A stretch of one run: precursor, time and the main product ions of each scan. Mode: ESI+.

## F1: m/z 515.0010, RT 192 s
104.9912 | 35; 186.9931 | 100; 268.9951 | 53

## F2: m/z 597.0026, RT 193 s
104.9912 | 32; 186.9930 | 100; 268.9951 | 89

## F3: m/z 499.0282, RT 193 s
104.9912 | 50; 128.9521 | 2; 171.0196 | 18; 186.9930 | 100; 238.9407 | 2; 253.0215 | 17; 268.9949 | 46

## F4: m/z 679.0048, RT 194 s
93.9703 | 2; 104.9911 | 41; 128.9512 | 3; 161.8322 | 2; 186.9931 | 100; 226.9855 | 3; 268.9949 | 66; 405.9751 | 2; 449.8170 | 2; 503.2530 | 2; 550.8716 | 3

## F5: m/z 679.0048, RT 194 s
433.0359 | 2; 514.9327 | 100; 596.9273 | 17; 621.0389 | 6; 635.0218 | 18; 656.9459 | 2

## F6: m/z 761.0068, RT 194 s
283.0609 | 3; 342.8721 | 2; 445.3101 | 2; 515.0604 | 13; 596.9665 | 100; 657.1658 | 2; 673.2089 | 3; 677.8954 | 3; 679.0830 | 40; 685.1550 | 3; 693.7935 | 2; 702.9025 | 24; 717.0566 | 49; 732.9453 | 5; 735.8782 | 3; 738.6146 | 9

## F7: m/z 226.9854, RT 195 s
104.9913 | 21; 109.1001 | 2; 111.0193 | 2; 121.0989 | 3; 123.1147 | 2; 125.0948 | 2; 128.9519 | 5; 135.1141 | 3; 144.9831 | 100; 152.1837 | 2; 167.1530 | 6; 186.9095 | 8; 186.9912 | 3; 194.1125 | 4; 195.0601 | 6; 195.0967 | 15; 209.1122 | 10

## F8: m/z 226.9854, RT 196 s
62.9726 | 8; 144.8978 | 100; 167.1685 | 4; 182.8645 | 3; 191.0637 | 6; 195.0202 | 21; 209.0562 | 25

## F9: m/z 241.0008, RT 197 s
95.0847 | 26; 104.9914 | 100; 109.0995 | 29; 114.0423 | 8; 123.1158 | 13; 135.1150 | 27; 149.1307 | 13; 181.0242 | 15; 205.1928 | 17; 209.0754 | 42; 223.1662 | 12; 223.2063 | 13; 238.9516 | 11

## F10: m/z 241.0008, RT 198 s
77.0302 | 4; 105.0205 | 8; 111.1106 | 5; 113.1514 | 4; 142.9850 | 5; 144.9960 | 13; 152.0633 | 3; 158.9612 | 55; 177.1195 | 5; 181.1761 | 15; 182.2113 | 4; 187.1854 | 6; 195.1031 | 7; 197.2202 | 2; 198.1001 | 3; 199.1236 | 4; 205.1875 | 22; 209.1172 | 14; 211.0996 | 2; 213.1352 | 4; 223.2660 | 100; 227.0199 | 18

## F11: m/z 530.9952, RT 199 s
190.9737 | 12; 275.2040 | 10; 359.1485 | 8; 367.1614 | 9; 378.0349 | 15; 399.2353 | 25; 401.3311 | 11; 425.2666 | 9; 446.0109 | 95; 446.9114 | 35; 470.9876 | 9; 473.1634 | 14; 473.9346 | 17; 487.0488 | 100; 488.2809 | 17; 492.5332 | 9; 496.4430 | 8; 499.3253 | 9; 499.9308 | 9; 501.0270 | 23; 508.5343 | 48; 513.1360 | 22

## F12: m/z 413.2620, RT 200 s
129.0180 | 32; 188.9284 | 7; 255.1777 | 100; 269.1813 | 95; 273.2582 | 19; 287.2073 | 23; 301.1333 | 61; 302.1977 | 12; 313.2474 | 14; 327.8821 | 23; 329.0983 | 13; 331.1354 | 8; 350.8368 | 7; 351.7592 | 7; 353.0517 | 8; 368.2868 | 8; 370.0855 | 17; 378.2035 | 9; 391.7019 | 15; 395.3874 | 35; 396.2319 | 22; 404.9267 | 12

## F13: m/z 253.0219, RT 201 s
104.8872 | 3; 122.8345 | 3; 139.1128 | 3; 147.1147 | 5; 153.1004 | 4; 155.1910 | 3; 157.1799 | 3; 171.0414 | 4; 177.0199 | 3; 179.1302 | 3; 189.2253 | 3; 191.1472 | 4; 193.1649 | 14; 194.2212 | 3; 195.0577 | 16; 197.1132 | 4; 207.2557 | 12; 209.2607 | 4; 210.1606 | 4; 217.2417 | 26; 235.2086 | 100; 236.1248 | 9

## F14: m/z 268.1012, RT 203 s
135.9665 | 100; 250.1616 | 11; 251.1227 | 11

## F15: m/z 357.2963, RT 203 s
100.8964 | 3; 115.0377 | 100; 128.9523 | 25; 133.0477 | 8; 163.8741 | 4; 189.9783 | 3; 250.1710 | 4; 284.3400 | 4; 285.0060 | 9; 287.0033 | 25; 288.0037 | 4

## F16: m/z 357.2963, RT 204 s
112.9642 | 10; 114.9713 | 29; 133.0555 | 19; 227.0048 | 19; 245.0941 | 100; 339.2088 | 8; 340.0859 | 5

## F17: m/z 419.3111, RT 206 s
85.0844 | 11; 127.0484 | 44; 148.9089 | 10; 167.0798 | 4; 275.0403 | 100; 288.9062 | 2; 293.0899 | 33; 334.0079 | 5; 335.0392 | 2; 359.1717 | 3; 376.0414 | 4; 387.7477 | 2; 397.1099 | 2; 401.0217 | 10; 402.0848 | 6

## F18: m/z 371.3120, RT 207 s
94.0980 | 4; 101.0587 | 47; 102.1390 | 3; 111.0429 | 100; 116.9670 | 6; 127.1091 | 3; 128.9521 | 5; 129.0532 | 78; 130.9694 | 3; 136.0602 | 14; 140.8605 | 3; 147.0635 | 12; 164.9245 | 5; 195.0336 | 23; 266.9958 | 16; 282.1534 | 4; 282.1765 | 3; 285.0062 | 73; 299.0568 | 5; 329.0823 | 6; 353.3238 | 4; 355.0670 | 18

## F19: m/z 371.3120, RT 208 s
111.1285 | 3; 128.9807 | 18; 147.0210 | 17; 241.2083 | 30; 259.1395 | 83; 353.0983 | 3; 354.9963 | 100; 356.1635 | 4

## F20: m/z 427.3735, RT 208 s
101.0587 | 42; 111.0429 | 100; 129.0531 | 82; 136.0601 | 29; 141.1623 | 3; 147.0634 | 6; 164.9182 | 2; 269.2074 | 15; 298.0403 | 2; 348.0679 | 3

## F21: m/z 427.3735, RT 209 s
111.0175 | 4; 129.0543 | 12; 141.0717 | 2; 269.1617 | 100; 287.1668 | 22; 297.9815 | 2; 409.0381 | 2; 410.1788 | 3

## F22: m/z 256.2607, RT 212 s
138.0926 | 10; 143.9747 | 2; 157.1265 | 6; 158.1805 | 7; 168.0445 | 8; 172.0587 | 3; 185.0475 | 9; 186.1009 | 7; 199.1079 | 5; 202.8673 | 11; 211.1201 | 6; 212.0844 | 4; 213.0705 | 2; 214.1678 | 5; 214.8450 | 7; 220.2443 | 30; 221.1531 | 2; 222.7949 | 7; 227.9168 | 4; 238.0969 | 100; 239.0239 | 23; 239.7899 | 3

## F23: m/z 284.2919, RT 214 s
123.0917 | 3; 125.1394 | 3; 129.1451 | 4; 134.1504 | 3; 151.9880 | 4; 164.0049 | 4; 164.9155 | 7; 178.1452 | 6; 185.8531 | 12; 197.0486 | 9; 199.9859 | 3; 207.0964 | 3; 213.0565 | 12; 214.2440 | 11; 222.9961 | 5; 239.1701 | 60; 242.2935 | 6; 248.1395 | 18; 249.2213 | 12; 266.1559 | 100; 267.0697 | 88; 267.9677 | 5

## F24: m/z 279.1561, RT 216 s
147.1241 | 2; 148.9907 | 14; 166.9914 | 7; 179.1540 | 3; 205.0006 | 100; 219.2379 | 3; 234.9806 | 2; 243.2125 | 3; 251.2526 | 3; 261.2348 | 27

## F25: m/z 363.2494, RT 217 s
99.0988 | 29; 148.9567 | 22; 210.0392 | 3; 245.1551 | 3; 247.1393 | 100; 265.1461 | 25; 273.1048 | 2; 302.9731 | 2; 305.2603 | 2; 320.9742 | 2; 327.2274 | 4; 345.1323 | 22; 346.0483 | 6; 353.9641 | 4

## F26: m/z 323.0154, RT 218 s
101.0233 | 9; 125.1166 | 5; 137.0828 | 5; 139.1256 | 5; 142.9168 | 16; 164.9243 | 9; 189.1146 | 7; 193.1021 | 11; 205.0602 | 7; 208.8743 | 25; 210.9044 | 92; 212.9187 | 14; 238.0451 | 5; 245.1895 | 6; 247.0635 | 5; 262.9328 | 6; 267.0492 | 25; 277.2693 | 12; 285.1943 | 7; 287.2073 | 10; 295.2280 | 16; 305.1502 | 100

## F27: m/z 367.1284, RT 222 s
114.0459 | 2; 159.9393 | 100; 208.0298 | 21; 232.0113 | 5; 307.1806 | 2; 308.9452 | 40; 335.0655 | 18; 339.9645 | 16; 349.1895 | 4

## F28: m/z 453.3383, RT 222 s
209.1622 | 5; 228.1568 | 2; 322.2450 | 13; 340.2561 | 3; 435.3276 | 71; 453.3381 | 100

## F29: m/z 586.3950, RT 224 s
385.2189 | 5; 399.1722 | 7; 431.3425 | 9; 455.1335 | 5; 456.1264 | 8; 469.1632 | 11; 485.2560 | 5; 487.3274 | 100; 487.9924 | 8; 489.4557 | 5; 498.4113 | 8; 525.9999 | 8; 528.3333 | 6; 543.2518 | 9; 546.3640 | 6; 551.4394 | 6; 560.2311 | 10; 568.1140 | 19; 569.5186 | 11; 575.0343 | 14; 577.1557 | 11; 578.0221 | 11

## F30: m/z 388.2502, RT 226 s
100.1109 | 17; 124.0743 | 25; 131.0693 | 3; 133.0843 | 100; 177.1097 | 26; 221.1364 | 5; 283.1711 | 3; 311.1328 | 22; 327.1976 | 4; 328.1045 | 4; 330.0219 | 4; 371.2228 | 15

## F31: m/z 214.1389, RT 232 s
99.1104 | 4; 112.1004 | 7; 114.0416 | 47; 120.9970 | 5; 141.0741 | 16; 144.1471 | 13; 150.1103 | 6; 151.1360 | 12; 153.1332 | 18; 154.1261 | 18; 157.9681 | 100; 168.0919 | 34; 170.0805 | 6; 171.9138 | 6; 179.1368 | 28; 182.2241 | 41; 197.1195 | 72

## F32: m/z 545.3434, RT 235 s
297.1024 | 19; 341.1053 | 21; 401.2702 | 34; 414.2984 | 32; 423.9209 | 21; 448.4612 | 22; 455.2081 | 30; 460.0644 | 56; 460.9978 | 39; 469.1598 | 50; 483.0638 | 58; 485.0695 | 47; 486.0956 | 25; 487.3496 | 32; 501.0308 | 28; 502.0557 | 33; 508.1217 | 25; 510.2244 | 31; 514.4457 | 32; 527.0995 | 61; 528.1251 | 100; 536.7244 | 18

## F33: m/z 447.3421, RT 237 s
141.0829 | 100; 264.8960 | 7; 289.0845 | 93; 307.1722 | 72; 311.9283 | 6; 316.9956 | 6; 343.0149 | 6; 346.6511 | 6; 349.0939 | 9; 362.1697 | 13; 370.4085 | 5; 384.1148 | 15; 385.6580 | 7; 387.0376 | 23; 389.2309 | 14; 390.0899 | 7; 404.9141 | 12; 406.2811 | 8; 419.1427 | 10; 428.9742 | 48; 430.1128 | 39; 431.1235 | 82

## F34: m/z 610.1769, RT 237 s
149.0431 | 20; 167.0536 | 2; 221.0814 | 33; 225.0396 | 3; 239.0916 | 13; 266.9954 | 6; 281.0479 | 19; 285.0063 | 30; 299.0583 | 18; 344.9727 | 6; 355.0656 | 100; 400.9790 | 13; 415.0315 | 10; 418.9896 | 4

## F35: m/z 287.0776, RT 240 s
162.0165 | 2; 163.0705 | 3; 176.9754 | 100; 179.8425 | 3; 200.0540 | 3; 203.0340 | 2; 213.1504 | 4; 227.0508 | 8; 231.0809 | 4; 245.0129 | 2; 251.1112 | 2; 255.0289 | 49; 257.0661 | 17; 267.0485 | 3; 269.1656 | 31; 270.1694 | 5

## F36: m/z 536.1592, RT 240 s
147.0636 | 7; 149.0430 | 64; 167.0536 | 10; 221.0816 | 14; 223.0608 | 13; 239.0918 | 6; 281.0476 | 99; 297.0803 | 3; 299.0582 | 100; 312.6599 | 2; 326.9615 | 7; 341.0142 | 15; 344.9724 | 20; 355.0636 | 3; 359.0235 | 16; 415.0313 | 55; 503.0977 | 2

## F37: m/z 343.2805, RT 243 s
101.0820 | 8; 119.0889 | 43; 142.0728 | 5; 183.0768 | 5; 227.2199 | 5; 231.1639 | 100; 240.2836 | 39; 243.1005 | 36; 249.1069 | 4; 255.1069 | 6; 257.9638 | 6; 271.1052 | 8; 273.0450 | 21; 283.2133 | 23; 285.2071 | 29; 298.2083 | 10; 299.0793 | 13; 301.9566 | 10; 311.1741 | 13; 325.0812 | 58; 326.0925 | 26; 326.9082 | 10

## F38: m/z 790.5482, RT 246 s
222.9886 | 4; 258.1976 | 3; 487.1282 | 3; 603.6403 | 5; 604.8143 | 3; 605.7339 | 100; 625.1443 | 19; 639.3162 | 6; 647.3811 | 3; 649.6942 | 13; 656.8398 | 9; 666.9016 | 6; 703.4219 | 6; 706.1544 | 12; 715.5691 | 6; 728.1736 | 11; 747.4625 | 7; 751.6429 | 11; 754.2767 | 7; 772.1647 | 12; 773.2495 | 7; 774.0536 | 11

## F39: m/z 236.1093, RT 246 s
138.1261 | 100; 159.0633 | 19; 171.8683 | 13; 181.8649 | 2; 189.8787 | 15; 194.8833 | 10; 199.8745 | 7; 212.8943 | 48; 222.8897 | 10; 227.9221 | 9

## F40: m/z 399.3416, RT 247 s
96.0810 | 3; 98.9830 | 8; 101.0587 | 27; 101.0950 | 9; 104.9908 | 4; 111.0429 | 63; 124.9974 | 3; 129.0532 | 51; 143.0087 | 12; 147.0636 | 5; 199.0704 | 100; 208.8142 | 3; 219.9617 | 3; 255.1925 | 12; 299.1581 | 28; 381.3101 | 5

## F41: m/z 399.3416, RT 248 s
111.0868 | 3; 129.0366 | 14; 198.9834 | 15; 255.1019 | 100; 255.7151 | 3; 273.1605 | 18; 294.1457 | 2; 299.1075 | 93; 323.0782 | 2; 338.7499 | 3; 354.0661 | 2; 381.2232 | 9; 382.1690 | 4

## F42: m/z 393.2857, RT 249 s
148.9982 | 61; 149.9863 | 18; 151.0456 | 10; 167.0378 | 10; 227.9307 | 9; 262.1875 | 27; 263.1339 | 11; 279.0439 | 20; 280.1705 | 32; 281.1042 | 47; 300.1717 | 12; 321.3869 | 7; 331.0535 | 11; 334.1123 | 7; 349.0189 | 11; 361.1539 | 12; 363.1420 | 8; 365.9441 | 12; 375.1135 | 100; 376.0789 | 23; 377.2385 | 11; 384.7706 | 8

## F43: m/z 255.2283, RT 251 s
99.0756 | 2; 123.1079 | 4; 141.1001 | 4; 142.9856 | 2; 157.1378 | 4; 163.1410 | 2; 167.1980 | 3; 171.1212 | 4; 181.0722 | 2; 185.1171 | 8; 191.0551 | 2; 195.1031 | 12; 199.1251 | 10; 209.0519 | 8; 210.9763 | 3; 213.0921 | 2; 219.1430 | 16; 223.0547 | 2; 227.0760 | 4; 228.1474 | 3; 237.1574 | 100; 238.0977 | 13

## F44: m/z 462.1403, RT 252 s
262.1167 | 2; 294.8605 | 3; 302.8347 | 2; 377.0579 | 9; 388.2959 | 2; 399.1260 | 3; 402.0154 | 4; 403.0967 | 2; 417.9613 | 3; 419.9268 | 3; 430.2657 | 4; 434.3073 | 4; 444.0359 | 14; 445.1228 | 100; 446.0216 | 2; 452.9275 | 20; 453.6918 | 2

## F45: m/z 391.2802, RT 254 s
113.0882 | 29; 148.9482 | 93; 166.9678 | 20; 260.9955 | 27; 279.0878 | 100; 373.2147 | 3

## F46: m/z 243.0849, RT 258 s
133.0110 | 13; 154.0850 | 24; 155.0423 | 27; 157.0814 | 9; 159.0589 | 20; 166.1716 | 11; 167.0842 | 8; 168.0870 | 17; 169.0557 | 13; 173.0799 | 18; 181.1617 | 12; 183.1422 | 26; 189.2176 | 9; 197.0347 | 8; 198.0457 | 11; 199.1175 | 79; 200.1138 | 13; 205.0550 | 7; 207.1471 | 49; 211.0598 | 14; 225.1412 | 100; 226.2602 | 55

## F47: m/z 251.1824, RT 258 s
95.0481 | 10; 95.0845 | 8; 98.9833 | 7; 109.0996 | 7; 117.0892 | 7; 120.9809 | 7; 121.0996 | 6; 135.1161 | 5; 138.0904 | 7; 138.9911 | 21; 152.0598 | 5; 153.0679 | 35; 154.0713 | 6; 175.0132 | 8; 191.1034 | 4; 209.9117 | 7; 223.9742 | 11; 227.9223 | 100; 233.0335 | 21; 233.1868 | 8; 237.9179 | 29; 241.9843 | 45

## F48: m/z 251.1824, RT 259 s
101.0495 | 3; 115.1156 | 7; 117.0628 | 75; 133.0954 | 3; 135.1340 | 9; 141.1729 | 3; 145.1189 | 3; 149.1100 | 3; 175.0632 | 100; 177.0576 | 5; 179.0961 | 3; 191.1674 | 9; 193.1285 | 29; 205.1207 | 4; 207.2290 | 5; 209.0747 | 9; 209.8933 | 4; 215.0663 | 18; 219.0015 | 5; 223.1604 | 4; 233.1212 | 65; 234.1634 | 4

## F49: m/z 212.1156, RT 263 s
92.0527 | 4; 94.0309 | 4; 112.0794 | 4; 136.0065 | 2; 141.9881 | 100; 148.0939 | 4; 156.9899 | 3; 170.0579 | 6; 176.1462 | 4; 194.1238 | 68; 195.0341 | 13

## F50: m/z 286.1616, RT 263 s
97.0042 | 2; 98.9832 | 2; 113.0698 | 3; 124.9985 | 3; 126.0900 | 5; 154.0846 | 10; 168.0742 | 4; 177.0654 | 100; 198.1099 | 7; 200.1008 | 5; 222.9660 | 3; 224.9626 | 5; 242.1359 | 3

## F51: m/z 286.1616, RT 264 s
154.0729 | 15; 156.0174 | 4; 168.1929 | 6; 177.1218 | 10; 186.1715 | 3; 188.9063 | 2; 198.2003 | 7; 200.0779 | 3; 205.9970 | 2; 209.0925 | 2; 210.7755 | 2; 225.1146 | 3; 226.1004 | 3; 227.0639 | 2; 240.2275 | 4; 242.0189 | 100; 250.1323 | 2; 254.1130 | 3; 268.1550 | 17; 269.1225 | 17

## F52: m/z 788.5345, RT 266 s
303.1766 | 3; 341.3402 | 6; 454.3295 | 3; 583.5789 | 4; 591.7498 | 3; 603.5907 | 100; 624.6438 | 10; 647.6437 | 8; 669.1945 | 3; 675.7255 | 4; 726.5577 | 4; 752.8988 | 7; 753.6862 | 3; 767.9296 | 2; 770.5359 | 15

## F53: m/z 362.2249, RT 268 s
172.0787 | 56; 228.9226 | 7; 232.0908 | 9; 249.0930 | 49; 249.8933 | 8; 260.0234 | 6; 272.1635 | 6; 284.0903 | 6; 286.9508 | 13; 291.2264 | 6; 304.0780 | 8; 305.0806 | 6; 310.7642 | 7; 315.8484 | 8; 318.2509 | 14; 326.3713 | 10; 327.1195 | 19; 328.1885 | 10; 330.0334 | 10; 333.2216 | 11; 344.0848 | 100; 345.1428 | 74

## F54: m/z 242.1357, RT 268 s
126.0899 | 13; 154.0845 | 10; 156.8891 | 1; 172.0846 | 6; 198.1099 | 70; 200.0791 | 5; 216.0742 | 7; 218.8624 | 2; 242.1361 | 100

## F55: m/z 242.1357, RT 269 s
126.0800 | 8; 137.0079 | 3; 138.0318 | 3; 154.0439 | 35; 181.0284 | 3; 183.1266 | 5; 196.1257 | 4; 198.0607 | 100; 200.1527 | 7; 208.1190 | 2; 210.0770 | 2; 224.2186 | 51; 225.1080 | 37

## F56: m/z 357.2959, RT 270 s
106.8683 | 3; 115.0378 | 78; 117.0087 | 4; 127.0754 | 3; 133.0028 | 3; 133.0479 | 4; 151.8301 | 3; 154.9671 | 3; 181.0905 | 3; 198.0491 | 4; 202.2298 | 3; 227.9224 | 11; 253.8350 | 3; 267.9646 | 35; 287.0029 | 9; 290.1684 | 3; 298.8415 | 6; 316.8545 | 100; 326.8488 | 22; 352.3042 | 3

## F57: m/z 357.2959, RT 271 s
113.0904 | 10; 114.9417 | 38; 132.9946 | 23; 227.0266 | 16; 245.0840 | 100; 257.0143 | 2; 299.3240 | 3; 315.7743 | 2; 339.0237 | 15; 340.0402 | 7

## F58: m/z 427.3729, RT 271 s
101.0587 | 54; 111.0429 | 100; 129.0532 | 62; 134.1560 | 2; 147.0633 | 7; 164.9196 | 3; 269.2078 | 7; 299.3440 | 2

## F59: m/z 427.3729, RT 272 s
111.0269 | 2; 129.0128 | 15; 141.1206 | 3; 269.1375 | 100; 287.1965 | 26; 315.3041 | 3; 409.2929 | 3; 410.2790 | 3

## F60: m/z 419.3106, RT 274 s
71.0968 | 3; 127.0872 | 57; 149.0171 | 14; 197.1054 | 2; 216.9256 | 3; 221.2068 | 4; 275.1031 | 100; 293.1118 | 53; 356.1010 | 2; 356.9139 | 2; 359.0616 | 3; 360.0836 | 2; 361.2025 | 4; 374.9012 | 5; 376.1044 | 3; 382.9179 | 2; 384.1543 | 5; 401.1556 | 18; 402.1275 | 13

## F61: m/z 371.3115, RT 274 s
96.0208 | 3; 101.0586 | 39; 111.0428 | 100; 128.9510 | 7; 129.0531 | 100; 131.1269 | 3; 138.9909 | 5; 147.0633 | 17; 195.0342 | 9; 268.2598 | 12; 285.0064 | 10; 329.0792 | 6

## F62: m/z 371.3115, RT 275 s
111.0615 | 4; 129.0094 | 22; 146.9893 | 28; 241.0946 | 32; 259.1205 | 100; 268.3048 | 3; 353.1817 | 5; 354.1753 | 2; 355.1614 | 22

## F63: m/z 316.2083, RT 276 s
102.0903 | 84; 115.0375 | 3; 123.1154 | 24; 128.1056 | 4; 144.0639 | 2; 184.1671 | 3; 316.2083 | 100

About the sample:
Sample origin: Homo sapiens
Instrument: LTQ Orbitrap Velos
Study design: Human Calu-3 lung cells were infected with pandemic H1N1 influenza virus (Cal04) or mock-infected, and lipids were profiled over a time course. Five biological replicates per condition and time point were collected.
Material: cultured lung cells, lipid extract
Strain: Calu-3
Treatment: pandemic H1N1 influenza virus (Cal04)
Extract: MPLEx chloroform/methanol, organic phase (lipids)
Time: 36 h
Method: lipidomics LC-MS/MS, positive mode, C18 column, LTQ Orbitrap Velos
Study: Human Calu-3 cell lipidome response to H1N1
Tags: omics, lipidomics, H7N9
Repository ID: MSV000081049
